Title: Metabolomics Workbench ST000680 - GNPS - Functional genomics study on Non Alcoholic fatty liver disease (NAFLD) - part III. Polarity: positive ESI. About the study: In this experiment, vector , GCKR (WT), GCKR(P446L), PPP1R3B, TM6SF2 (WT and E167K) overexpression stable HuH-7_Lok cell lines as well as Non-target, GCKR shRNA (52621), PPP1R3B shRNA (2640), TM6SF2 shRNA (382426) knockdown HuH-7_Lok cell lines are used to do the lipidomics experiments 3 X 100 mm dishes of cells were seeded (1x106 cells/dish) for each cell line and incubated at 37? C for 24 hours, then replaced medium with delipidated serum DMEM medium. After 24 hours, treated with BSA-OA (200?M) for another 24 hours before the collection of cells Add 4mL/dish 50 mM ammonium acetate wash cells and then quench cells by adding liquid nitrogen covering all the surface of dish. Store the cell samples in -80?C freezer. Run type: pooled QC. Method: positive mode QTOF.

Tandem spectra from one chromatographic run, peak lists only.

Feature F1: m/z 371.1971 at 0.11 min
59.0623	70
88.1114	3
88.1206	2
101.0572	2
111.0433	4
129.0534	13
135.1147	2
147.0658	5
204.9333	5
241.1803	2
244.9384	3
259.1897	3
259.2026	2
268.2697	7
268.9778	4
311.0344	2
312.1406	2
326.9637	3
353.0150	5
353.2829	3
354.3437	3
371.1952	100

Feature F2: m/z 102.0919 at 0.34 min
60.0451	100
60.0812	20
102.0885	89

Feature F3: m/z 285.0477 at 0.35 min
71.0373	26
73.0337	11
88.0654	20
105.0895	9
121.0979	9
142.0869	11
149.1016	14
153.0499	8
161.0590	7
165.0527	10
165.1357	8
177.0436	18
179.0398	50
205.1206	8
207.0990	29
210.0760	11
225.1099	12
226.1052	8
249.1087	15
249.1614	8
267.1232	100
267.1499	13

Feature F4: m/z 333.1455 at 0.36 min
96.9200	7
98.9180	3
171.0663	2
191.0775	2
198.0900	2
199.1276	3
213.0999	5
216.0981	2
226.0753	3
227.1138	7
229.0991	3
240.0890	3
241.0951	9
255.1134	19
273.1211	10
274.1059	3
283.1052	10
297.0496	2
301.1159	31
315.1370	16
316.1427	4
333.1458	100

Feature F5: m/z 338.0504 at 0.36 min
59.0615	19
71.0383	35
88.0643	45
112.8915	60
114.8905	40
174.8486	19
177.0395	100
179.0419	87
196.0574	15
203.9323	25
221.0206	32
222.9045	16
255.9644	43
262.7491	64
264.7513	35
265.0969	46
266.0955	29
280.0912	93
303.1212	12
303.1580	12
321.1201	45
338.0491	82

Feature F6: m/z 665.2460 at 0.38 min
112.8942	32
114.8917	38
136.9390	38
138.9377	32
234.9161	43
292.8701	40
294.8719	49
308.8509	47
310.8493	51
315.1354	28
316.9189	79
464.9588	29
468.7925	65
482.9250	34
484.7101	38
484.9546	44
564.9327	30
566.7474	45
566.9141	36
582.8945	55
605.2256	100
647.2487	43

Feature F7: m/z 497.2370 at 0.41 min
136.9400	34
218.9428	25
234.9165	17
300.9467	11
316.9202	36
332.8927	8
398.9232	14
414.8970	3
497.2350	100

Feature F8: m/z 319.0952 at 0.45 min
94.9292	1
122.9256	1
136.9400	18
138.9388	25
138.9945	1
176.8735	1
218.9435	7
220.9012	2
220.9413	14
221.0567	1
233.0365	2
234.9175	2
236.9150	8
258.9863	1
274.9114	3
319.0963	100

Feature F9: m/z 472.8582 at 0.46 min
112.8959	53
136.9412	45
138.9369	12
218.9388	12
220.9439	8
234.9160	37
276.9039	27
277.0571	10
292.8762	100
293.0402	8
293.0632	11
293.0910	14
308.8518	12
309.1313	7
316.9281	11
375.0614	19
375.1466	16
390.9601	11
391.1026	8
412.9679	36
413.0325	9
472.8551	73

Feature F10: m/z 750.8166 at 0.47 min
292.8786	17
307.0101	17
316.9220	27
365.1532	19
396.7921	15
425.1339	100
426.1419	15
426.9815	15
456.8614	16
471.0095	16
472.8577	22
495.0010	17
554.8374	23
586.8192	12
592.8006	24
652.7246	44
652.8499	57
652.9803	32
653.0128	57
653.0677	44
690.8013	39
690.9577	59

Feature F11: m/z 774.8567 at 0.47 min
112.8993	15
218.9434	16
316.9109	16
332.8890	16
398.9149	13
425.1346	100
425.1664	14
480.9199	19
496.9199	10
512.7072	5
578.8849	26
594.8384	16
594.8918	32
676.9057	28
676.9314	11
676.9810	17
677.0287	17
677.0912	6
700.8281	12
714.7249	23
714.8777	18
774.8560	45

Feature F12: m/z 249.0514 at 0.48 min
79.0594	1
91.0556	2
119.0905	2
133.0677	4
135.0797	3
140.0834	3
145.1141	2
147.0461	2
150.9699	3
150.9829	1
161.0937	2
166.1341	3
166.9492	20
166.9829	2
168.0759	5
179.0730	2
186.0928	13
193.1271	3
231.1484	3
232.1043	9
232.1654	8
249.0500	100

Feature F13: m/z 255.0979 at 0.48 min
57.0735	4
67.0592	3
107.0878	3
121.1075	5
123.0832	4
125.0975	3
133.1053	3
135.0793	11
163.1090	3
165.1269	4
167.1418	3
173.1339	3
191.1771	7
194.0928	9
195.1032	9
195.1336	5
199.0972	7
205.1219	3
223.1280	4
237.1489	30
237.1850	7
255.0983	100

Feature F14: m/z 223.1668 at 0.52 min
65.0403	3
91.0577	4
93.0378	5
107.0885	2
121.0303	10
121.0975	3
135.0792	3
149.0234	100
149.0941	2
163.0244	3
177.0538	37
181.0838	5
181.0948	5
206.1509	3
223.1705	24

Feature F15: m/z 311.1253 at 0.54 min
119.0518	3
123.0786	2
153.0510	3
161.1326	2
175.1202	2
194.1550	7
209.1138	17
237.1091	9
251.1301	8
255.1185	3
265.2169	3
275.1693	4
275.2022	7
275.2157	3
279.1553	2
279.2101	3
293.1772	5
293.2126	24
293.2415	7
294.2114	5
309.1641	2
311.1292	100

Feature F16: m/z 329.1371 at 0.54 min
88.1132	5
98.9849	34
112.8946	3
155.0693	6
174.9901	14
176.9875	11
247.0629	6
250.9965	10
252.9967	14
255.1129	8
269.1278	5
275.1821	4
276.1973	8
279.1927	4
293.2163	4
294.2131	23
294.2329	3
311.1662	4
311.2115	8
311.2478	5
312.2242	13
329.1386	100

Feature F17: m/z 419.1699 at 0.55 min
119.0482	51
119.0884	27
120.0892	25
121.0894	12
149.0225	37
261.1013	13
265.0935	26
265.1039	11
283.1175	25
283.1386	14
301.1573	14
321.1493	15
336.9164	15
359.1580	16
384.2287	16
401.1662	100
401.1868	11
401.2700	41
402.1752	11
402.2632	77
402.2793	16
402.3380	16

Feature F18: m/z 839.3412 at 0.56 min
425.1360	33
453.1669	100
839.3375	15

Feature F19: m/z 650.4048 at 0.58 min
119.0850	5
135.0784	2
219.1733	46
236.1273	1
281.1411	1
415.2112	22
432.2380	5
432.2613	1
437.1700	2
437.1867	4
437.2229	1
453.1739	7
454.1702	8
650.3992	100

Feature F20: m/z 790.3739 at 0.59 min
105.0714	4
267.1193	8
281.0955	3
369.1665	2
375.2155	3
376.2395	4
376.2663	4
376.2825	4
387.1790	100
404.2098	71
415.2113	19
432.2416	18
437.1791	6
453.1632	22
454.1694	13
455.1641	4
456.1674	3

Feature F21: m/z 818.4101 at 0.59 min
119.0851	10
135.0806	3
281.1382	6
387.1796	29
404.2057	18
415.2116	100
432.2374	54
818.4105	37

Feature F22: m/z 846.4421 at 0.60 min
119.0857	13
135.0804	4
281.1382	10
295.1172	3
397.2006	3
415.2106	100
432.2374	52
846.4410	22

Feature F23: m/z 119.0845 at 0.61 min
50.0194	1
51.0267	2
51.0374	1
59.0529	3
59.0778	1
60.0513	3
65.0404	5
65.0461	2
77.0404	17
78.0496	5
79.0559	3
91.0554	37
93.0812	2
102.0929	1
103.0554	10
104.0624	7
115.0557	6
115.0660	3
117.0710	8
119.0868	100

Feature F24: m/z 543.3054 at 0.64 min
87.0576	19
128.1181	4
129.0633	4
129.1028	100
129.1371	5
272.0684	4
328.2016	6
437.1713	2
437.1958	15
490.3441	6
508.3772	2
526.4095	5
543.3052	82

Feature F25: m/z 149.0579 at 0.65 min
50.0195	2
51.0272	5
65.0410	39
77.0409	54
80.0274	1
93.0347	21
105.0341	71
121.0290	50
149.0600	100

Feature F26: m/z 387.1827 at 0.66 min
105.0708	24
121.0656	4
175.0156	31
227.0488	3
231.0782	5
267.1249	2
275.0700	8
331.1317	100

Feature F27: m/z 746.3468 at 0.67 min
119.0862	10
135.0816	3
281.1385	5
332.1542	2
415.2120	100
432.2379	70
746.3574	11

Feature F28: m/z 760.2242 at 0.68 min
119.0859	5
284.0147	3
302.0298	4
328.0121	3
345.0077	2
346.0221	100
346.3094	6
415.2102	21
432.2384	14
437.1969	5
438.2046	4
453.1633	9
454.1707	11
760.2212	53

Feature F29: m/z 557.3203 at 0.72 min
119.0888	3
142.1289	3
143.0138	4
143.1172	85
143.1531	37
155.0180	2
229.0551	12
231.2527	2
279.1843	3
363.1299	30
415.2044	4
437.1898	22
453.1471	2
453.1677	8
475.1494	7
497.2017	100
498.2025	2
504.1123	5
522.3890	4
540.2861	2
540.3872	4
557.3218	65

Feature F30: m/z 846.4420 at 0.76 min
119.0856	11
135.0800	3
281.1378	9
295.1167	2
397.2006	2
415.2105	100
432.2373	39
846.4406	18

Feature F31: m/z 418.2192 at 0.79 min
119.0852	41
120.0885	38
121.0927	12
122.0947	3
133.0673	2
134.0704	2
135.0804	10
136.0841	6
249.1136	2
267.1329	2
283.1375	3
284.1528	2
319.2240	2
337.2391	3
365.2668	2
383.2035	3
383.2720	2
383.3123	2
401.1696	2
401.2183	4
401.2901	3
418.2219	100

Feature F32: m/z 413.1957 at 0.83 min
59.0619	4
69.0362	3
105.0726	9
111.0445	5
115.0763	23
119.0835	10
133.0641	100
135.0783	7
245.1214	4
251.1710	4
263.1272	26
279.1218	87
299.1649	3
333.1682	3
353.0114	14
377.3074	5
395.1721	7
395.1978	7
395.2792	4
395.3129	6
396.3238	6
413.1955	95

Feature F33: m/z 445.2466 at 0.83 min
59.0624	12
119.0834	1
313.2066	1
363.2154	1
410.3173	1
427.3132	2
428.2072	2
428.2448	1
445.2415	100

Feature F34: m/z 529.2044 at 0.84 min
59.0630	1
341.1102	1
348.1263	1
376.1283	1
394.1382	2
409.1755	4
415.2107	1
416.2051	1
416.2227	1
437.1565	1
452.1829	1
456.1782	1
457.1858	2
467.1990	1
469.1329	1
469.1816	1
473.1440	22
493.1884	1
501.2097	1
511.1989	2
512.3983	1
529.2049	100

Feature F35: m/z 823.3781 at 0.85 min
407.1830	3
408.1827	5
409.1735	27
409.2223	2
437.1918	100
438.1946	8
439.1991	3
453.1668	10
454.1708	5
455.1618	7
823.3755	75

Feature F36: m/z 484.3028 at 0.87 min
88.1120	28
187.1543	1
265.2191	1
279.2353	4
283.1795	2
305.2460	1
317.2375	2
331.2659	1
389.3389	4
395.3263	2
403.3566	5
405.3553	2
413.3362	9
424.2352	1
431.3019	1
431.3483	14
448.3393	2
449.3566	20
466.3941	2
467.2138	2
467.3694	12
484.3053	100

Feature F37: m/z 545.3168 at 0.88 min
88.1110	5
209.0721	3
219.1729	2
425.1516	12
485.1543	6
485.2865	2
485.3300	2
489.1191	100
528.2523	2
545.3222	48

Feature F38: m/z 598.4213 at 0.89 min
230.2473	100
320.2480	8
371.2211	5
438.2052	3
536.1712	5
538.1262	4
538.1735	3
563.3729	3
563.4097	7
580.3585	2
581.4521	5
598.4301	68

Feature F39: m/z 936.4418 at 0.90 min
119.0846	6
281.1339	5
393.0819	5
397.1982	4
415.2110	100
432.2379	24
437.1831	4
449.1496	47
451.1626	2
453.1795	3
505.2140	8
522.2405	33
522.3568	4
540.2405	3
919.4229	5
936.4462	62

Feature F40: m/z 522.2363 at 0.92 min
260.9919	4
337.0235	9
393.0852	39
449.1487	100
466.1745	3
505.2149	11
522.2374	22

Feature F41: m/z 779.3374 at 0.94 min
365.1355	76
381.1057	2
437.1908	100
779.3461	41

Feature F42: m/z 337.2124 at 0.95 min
59.0624	44
119.0866	3
129.0640	1
131.0866	1
133.0622	6
159.1201	4
175.1427	1
187.1177	1
235.1640	2
238.1870	1
279.0908	5
295.2144	2
319.2276	3
319.2649	3
337.2112	100

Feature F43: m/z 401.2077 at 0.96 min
59.0633	52
88.1126	17
89.1146	4
119.0843	2
133.0638	3
134.0684	1
159.1165	2
187.1109	2
188.1081	3
233.1168	3
234.1172	2
240.1374	3
300.1505	2
341.0938	3
341.1320	3
345.1208	1
365.2969	1
366.2652	1
366.3002	3
383.3310	4
384.2717	6
401.2076	100

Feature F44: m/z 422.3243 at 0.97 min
175.0174	7
293.0338	20
321.1306	2
349.0968	74
387.3290	5
405.1600	90
422.3257	100

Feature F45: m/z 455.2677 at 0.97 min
59.0627	100
337.2081	4
395.1198	10
437.3245	4
438.2819	4

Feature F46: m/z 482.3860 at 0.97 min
95.0868	3
271.2049	7
279.2299	12
303.2274	3
303.2702	3
315.2266	4
319.2301	3
331.2617	9
369.3197	8
383.3287	3
387.3174	4
393.3150	7
401.3389	20
405.3357	6
411.3277	31
419.3594	7
422.2245	4
429.3331	71
433.2848	5
447.3436	100
465.3547	78
482.3823	37

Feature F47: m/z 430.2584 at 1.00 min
88.1123	62
111.0450	3
115.0764	7
119.0872	5
133.0629	13
251.1310	6
279.1125	3
279.1267	5
335.2658	4
349.2253	7
357.1571	2
363.2577	4
377.3146	2
381.2931	2
395.2847	4
395.3203	8
413.1754	2
413.2020	13
413.2221	4
413.2399	3
413.3261	6
430.2557	100

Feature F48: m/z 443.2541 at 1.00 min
59.0629	25
100.1112	1
101.1153	1
119.0869	5
147.1148	1
263.1237	2
264.1309	2
301.1415	2
323.1888	3
323.2421	1
339.0105	1
361.3415	1
389.3403	19
390.3068	2
390.3348	1
398.2077	4
407.3476	5
407.3730	2
408.3253	2
425.3582	5
426.2623	1
443.2572	100

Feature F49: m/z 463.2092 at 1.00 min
59.0636	12
227.0275	2
265.1089	1
301.1447	1
365.1310	6
365.1562	1
381.1090	12
399.3275	4
403.1526	4
403.2022	2
417.3299	2
421.1925	1
422.1623	1
422.1825	6
427.2478	3
427.3076	5
427.3234	1
428.3260	2
433.1929	6
445.3215	6
446.1159	4
463.2123	100

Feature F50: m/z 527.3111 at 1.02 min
59.0634	3
71.0616	7
101.1056	2
119.0875	2
268.2007	2
280.2262	3
365.1344	3
428.3703	3
454.1717	3
456.3678	2
467.1811	2
468.3035	3
469.2892	2
471.1354	35
474.3583	2
474.3765	3
491.3649	4
491.4005	3
492.3813	9
510.3205	2
510.3988	9
527.3109	100

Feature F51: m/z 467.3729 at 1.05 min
199.1548	4
247.1980	4
307.2239	4
316.0916	4
319.2545	5
347.1438	5
347.1708	5
385.3523	20
389.3381	30
394.0885	9
403.3500	22
407.1939	4
407.2423	8
413.3496	29
414.3654	4
421.3836	5
431.3514	76
432.3200	8
449.3577	78
450.1462	22
450.3513	12
467.3689	100

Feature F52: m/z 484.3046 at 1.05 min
88.1121	12
89.0609	3
133.0861	5
177.1097	2
229.2219	3
273.2657	2
279.2314	4
289.2152	3
291.2300	7
327.1989	9
385.3516	4
387.3248	5
389.3423	13
395.3254	4
403.3542	53
405.3705	4
413.3393	43
421.3692	5
431.3517	81
449.3625	43
467.3705	100
484.3051	29

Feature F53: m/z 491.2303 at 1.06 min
59.0623	13
104.1068	6
117.0711	2
271.2452	2
317.2463	2
325.1402	7
325.2332	3
341.2423	8
357.2574	2
359.2530	5
371.1992	2
377.2740	4
385.3507	5
409.1743	3
431.2307	16
432.2184	28
437.3281	3
437.3488	4
455.3460	28
473.3595	38
474.2046	3
491.2357	100

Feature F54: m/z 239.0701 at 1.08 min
59.0544	13
67.0501	4
84.0808	20
95.0881	17
105.0351	65
119.0932	10
121.1000	14
123.0869	15
127.0407	5
127.0717	25
133.0989	61
154.0721	16
155.0512	5
163.0736	100
165.1241	23
170.0754	17
179.0782	18
197.0936	40
197.1255	55
221.0899	29

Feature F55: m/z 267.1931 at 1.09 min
80.9735	6
81.0747	2
95.0840	2
98.9835	100
155.0428	22
193.1581	2
211.1072	37
237.1324	3
239.2094	2
249.1798	6
249.2215	3

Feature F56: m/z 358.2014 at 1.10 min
59.0622	10
149.0250	8
173.1379	6
193.1228	12
205.0886	9
221.1218	8
253.1349	9
256.9642	52
277.1817	7
281.2097	13
291.2315	8
305.2653	7
309.2063	29
309.2408	25
313.1395	18
323.2534	18
323.3009	10
341.0898	100
341.1852	8
341.2256	20
341.2700	26
358.2026	71

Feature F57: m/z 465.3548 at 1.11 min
184.0785	7
187.1095	17
259.2479	6
279.2279	12
301.1362	37
319.2299	13
325.2121	9
337.1873	9
345.2407	9
383.3394	14
387.3208	7
401.3411	7
405.1604	59
405.3208	5
409.0732	7
411.2971	7
411.3280	22
429.3273	41
430.2640	22
447.3466	100
448.1722	55
465.3570	91

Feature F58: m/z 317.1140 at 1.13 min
72.0871	2
81.0758	2
96.0880	2
136.1208	3
155.1400	2
161.1243	1
176.1539	1
184.1832	1
189.1612	2
194.1545	1
236.2456	2
240.1965	2
246.2301	6
254.2561	3
256.9580	5
264.2390	6
268.1963	2
281.2436	5
282.2496	40
299.2590	3
300.2613	23
317.1129	100

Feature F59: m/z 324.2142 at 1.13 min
88.1103	4
93.0716	3
95.0860	7
113.0645	2
121.0231	1
149.0221	42
159.1205	4
205.0828	23
223.0979	3
243.1420	9
265.1414	3
279.0912	3
279.1611	50
289.1458	5
289.1578	7
306.1850	5
306.2455	9
307.1774	15
307.2219	25
324.2180	100

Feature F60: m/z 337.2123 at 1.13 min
59.0632	65
105.0695	2
119.0887	2
133.0640	4
159.1198	5
187.1140	5
256.9696	2
279.0916	2
319.2287	2
319.2578	4
337.2128	100

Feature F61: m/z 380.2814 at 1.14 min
60.0892	7
102.1281	100
149.0192	5
195.1263	2
205.0858	2
213.1769	4
213.1831	2
233.0800	6
240.9912	3
251.0456	9
251.0804	2
256.9715	7
267.1977	3
321.1978	3
338.9614	7
363.3263	10
380.2864	36

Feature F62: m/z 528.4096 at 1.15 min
88.1125	3
89.0618	3
133.0883	4
221.1445	2
229.2272	3
251.2113	2
273.2415	3
335.3009	3
345.2764	2
349.3106	6
353.3045	2
371.2276	10
387.2514	4
395.3579	3
405.3720	4
457.3575	5
457.3889	3
475.3795	12
493.3876	12
493.4062	5
511.3890	48
528.4069	100

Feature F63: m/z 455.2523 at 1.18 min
59.0628	39
119.0881	2
335.1644	3
335.2480	1
397.2084	2
401.3443	1
414.2652	2
419.3578	1
437.3343	2
455.2520	100
